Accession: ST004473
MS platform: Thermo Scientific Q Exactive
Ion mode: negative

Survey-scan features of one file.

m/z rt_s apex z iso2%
377.967 1021 4.7e4 - -
239.040 1021 4.1e4 - -
256.996 1021 4.0e4 - -
400.925 1022 3.1e5 - -
222.913 1022 2.2e5 - -
334.896 1022 2.0e5 - -
346.938 1022 1.9e5 - -
179.976 1022 9.6e4 - -
444.933 1022 8.4e4 - -
254.932 1022 6.5e4 - -
442.935 1022 4.1e5 - -
310.878 1022 2.8e5 - -
99.038 1022 2.6e5 - -
466.896 1022 2.4e5 - -
392.881 1022 2.2e5 - -
370.899 1022 1.2e5 - -
304.946 1022 1.1e5 - -
416.842 1022 1.1e5 - -
288.915 1022 8.7e4 - -
378.962 1022 8.3e4 - -
164.978 1022 8.2e4 - -
356.964 1022 7.4e4 - -
202.953 1022 7.2e4 - -
608.921 1022 5.8e4 - -
144.975 1023 4.0e5 - -
380.935 1023 3.8e5 - -
524.938 1023 3.7e5 - -
458.967 1023 2.7e5 - -
418.974 1023 2.6e5 - -
482.928 1023 2.3e5 - -
490.915 1023 2.2e5 - -
240.947 1023 2.1e5 - -
181.086 1023 2.0e5 - -
474.884 1023 2.0e5 - -
268.924 1023 1.9e5 - -
194.906 1023 1.7e5 - -
548.899 1023 1.7e5 - -
564.931 1023 1.6e5 - -
158.939 1023 1.5e5 - -
358.953 1023 1.2e5 - -
388.922 1023 1.2e5 - -
206.950 1023 1.0e5 - -
177.983 1023 1.0e5 - -
272.922 1023 9.3e4 - -
138.971 1023 7.0e4 - -
478.912 1023 6.5e4 - -
330.943 1023 5.9e4 - -
137.036 1023 5.9e4 - -
118.952 1023 5.8e4 - -
136.017 1023 5.6e4 - -
526.936 1023 4.1e4 - -
408.912 1023 2.6e5 - -
428.941 1023 1.7e5 - -
500.977 1023 1.5e5 - -
400.868 1023 1.2e5 - -
540.970 1023 1.2e5 - -
534.905 1023 1.1e5 - -
299.006 1023 8.7e4 - -
427.957 1023 8.6e4 - -
484.919 1023 7.9e4 - -
345.954 1023 7.9e4 - -
137.024 1023 6.7e4 - -
584.959 1023 6.6e4 - -
283.023 1023 6.5e4 - -
596.880 1023 6.3e4 - -
329.174 1023 5.7e4 - -
101.981 1024 3.2e5 - -
320.914 1024 1.5e5 - -
248.961 1024 1.3e5 - -
452.902 1024 1.3e5 - -
306.919 1024 1.0e5 - -
646.935 1024 9.9e4 - -
121.031 1024 9.4e4 - -
482.871 1024 8.6e4 - -
106.041 1024 4.1e5 - -
572.919 1024 2.5e5 - -
510.944 1024 2.0e5 - -
141.041 1024 2.0e5 - -
462.938 1024 2.0e5 - -
232.965 1024 2.0e5 - -
280.985 1024 2.0e5 - -
131.083 1024 1.8e5 - -
630.903 1024 1.7e5 - -
416.899 1024 1.3e5 - -
386.949 1024 1.2e5 - -
526.918 1024 1.1e5 - -
376.907 1025 3.4e5 - -
198.966 1025 1.9e5 - -
142.074 1025 1.8e5 - -
556.887 1025 1.7e5 - -
354.925 1025 1.5e5 - -
498.902 1025 1.2e5 - -
271.946 1025 9.3e4 - -
566.922 1025 8.8e4 - -
387.267 1025 6.9e4 - -
509.959 1025 6.7e4 - -
223.125 1026 3.1e5 - -
98.975 1026 3.0e5 - -
232.979 1026 2.1e5 - -
305.192 1026 1.5e5 - -
544.941 1026 1.4e5 - -
232.925 1026 1.3e5 - -
173.957 1026 1.1e5 - -
304.940 1026 3.6e5 - -
458.910 1026 2.6e5 - -
330.964 1026 1.9e5 - -
329.980 1026 1.8e5 - -
503.934 1026 1.3e5 - -
150.002 1026 1.0e5 - -
263.148 1026 8.8e4 - -
246.857 1027 1.8e5 - -
402.917 1027 1.6e5 - -
638.890 1027 1.6e5 - -
720.894 1027 1.5e5 - -
483.937 1027 1.4e5 - -
428.959 1027 1.4e5 - -
712.906 1027 1.2e5 - -
662.852 1027 1.1e5 - -
728.881 1027 1.0e5 - -
525.999 1027 9.8e4 - -
577.921 1027 9.8e4 - -
385.954 1027 9.1e4 - -
411.983 1027 3.0e5 - -
427.965 1027 2.4e5 - -
436.928 1027 2.4e5 - -
580.905 1027 1.7e5 - -
386.785 1027 1.5e5 - -
564.874 1027 1.4e5 - -
540.913 1028 3.7e5 - -
140.993 1028 3.0e5 - -
654.922 1028 2.5e5 - -
340.990 1028 1.7e5 - -
264.008 1028 1.6e5 - -
756.954 1028 1.6e5 - -
802.896 1028 1.4e5 - -
140.990 1028 1.2e5 - -
533.977 1028 1.2e5 - -
486.983 1028 1.1e5 - -
520.973 1028 7.9e4 - -
181.087 1028 3.3e5 - -
99.038 1028 3.2e5 - -
674.951 1028 2.8e5 - -
592.947 1028 2.0e5 - -
247.105 1028 1.7e5 - -
736.924 1028 1.5e5 - -
227.005 1028 1.5e5 - -
369.972 1028 1.3e5 - -
646.878 1028 1.2e5 - -
261.979 1028 8.9e4 - -
412.967 1029 2.5e5 - -
794.967 1029 1.9e5 - -
156.998 1029 1.7e5 - -
451.983 1030 3.8e5 1 -
606.942 1030 2.8e5 - -
435.952 1030 2.2e5 - -
487.931 1030 1.5e5 - -
552.928 1030 1.1e5 - -
476.451 1030 1.1e5 - -
82.003 1030 1.6e5 - -
451.975 1030 1.6e5 - -
517.452 1030 1.5e5 - -
410.004 1030 1.4e5 - -
518.931 1030 1.4e5 - -
280.969 1030 1.0e5 - -
369.980 1031 4.2e5 1 -
166.994 1031 3.1e5 - -
98.975 1031 2.9e5 - -
575.988 1031 2.3e5 - -
122.033 1031 1.8e5 - -
138.988 1031 1.6e5 - -
328.794 1031 1.3e5 - -
528.932 1031 2.6e5 - -
454.945 1031 1.8e5 - -
700.926 1031 1.5e5 - -
536.948 1032 4.0e5 - -
712.964 1032 3.8e5 - -
346.011 1032 2.6e5 - -
606.999 1032 1.9e5 - -
135.045 1032 1.5e5 - -
245.997 1032 1.4e5 - -
109.041 1032 1.1e5 - -
426.935 1032 6.2e4 - -
573.956 1032 2.8e5 - -
610.936 1032 2.6e5 - -
860.938 1032 2.5e5 - -
82.003 1032 1.9e5 - -
826.915 1032 1.6e5 - -
141.235 1032 1.4e5 - -
603.972 1032 1.1e5 - -
594.961 1033 3.7e5 - -
553.960 1033 3.7e5 - -
475.950 1033 3.4e5 - -
697.994 1033 2.9e5 - -
778.935 1033 2.8e5 - -
591.972 1033 2.3e5 - -
532.955 1033 2.2e5 - -
729.946 1033 2.1e5 - -
682.938 1033 2.0e5 - -
101.061 1033 1.6e5 - -
636.464 1033 1.4e5 - -
